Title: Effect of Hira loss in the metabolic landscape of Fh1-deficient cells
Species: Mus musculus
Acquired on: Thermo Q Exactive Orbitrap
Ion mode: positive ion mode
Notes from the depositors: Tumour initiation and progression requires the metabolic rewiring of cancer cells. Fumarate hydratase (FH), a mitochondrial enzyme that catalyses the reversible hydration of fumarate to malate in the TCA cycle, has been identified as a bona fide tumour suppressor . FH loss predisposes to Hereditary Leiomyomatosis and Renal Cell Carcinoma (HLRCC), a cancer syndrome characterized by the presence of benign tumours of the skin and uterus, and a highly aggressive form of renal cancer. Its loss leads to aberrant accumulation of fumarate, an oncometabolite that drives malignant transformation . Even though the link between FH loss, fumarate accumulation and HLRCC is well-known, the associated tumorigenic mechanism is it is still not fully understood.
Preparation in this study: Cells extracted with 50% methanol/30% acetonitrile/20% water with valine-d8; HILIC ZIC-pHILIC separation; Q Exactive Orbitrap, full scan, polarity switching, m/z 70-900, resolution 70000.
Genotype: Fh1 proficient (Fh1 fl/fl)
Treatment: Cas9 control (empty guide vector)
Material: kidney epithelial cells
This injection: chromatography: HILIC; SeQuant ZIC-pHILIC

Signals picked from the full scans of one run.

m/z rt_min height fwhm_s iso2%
371.237 4.05 3.3e5 9 -
225.123 4.05 2.9e5 5 -
132.062 4.05 2.4e5 5 -
171.076 4.06 1.7e6 10 -
209.092 4.06 1.4e6 14 -
195.122 4.06 4.0e5 8 -
535.301 4.06 2.7e5 21 -
120.102 4.08 6.4e5 10 -
158.117 4.08 3.2e5 25 -
116.071 4.08 2.9e5 16 -
229.118 4.08 2.4e5 9 -
538.163 4.10 3.7e5 8 -
191.103 4.10 3.7e5 8 -
246.134 4.10 2.7e5 8 -
405.199 4.12 3.8e5 9 -
192.065 4.12 3.0e5 8 -
316.284 4.12 2.8e5 16 -
406.189 4.12 2.4e5 13 -
165.102 4.12 2.4e5 7 -
217.118 4.14 7.4e5 22 -
428.275 4.14 5.7e5 9 -
158.154 4.14 3.3e5 9 -
196.080 4.14 3.3e5 10 -
285.180 4.14 3.1e5 5 -
258.153 4.14 2.5e5 6 -
202.119 4.14 2.4e5 8 -
186.113 4.14 2.4e5 9 -
88.076 4.16 2.1e6 14 -
315.158 4.16 6.3e5 8 -
74.060 4.16 5.5e5 13 -
120.065 4.16 4.4e5 22 -
89.071 4.16 4.0e5 7 -
111.117 4.16 3.8e5 16 -
332.185 4.16 3.3e5 10 -
177.054 4.16 3.0e5 5 -
187.127 4.16 2.7e5 13 -
156.102 4.16 2.3e5 13 -
118.071 4.18 6.6e5 7 -
127.077 4.18 4.0e5 9 -
140.011 4.18 2.8e5 10 -
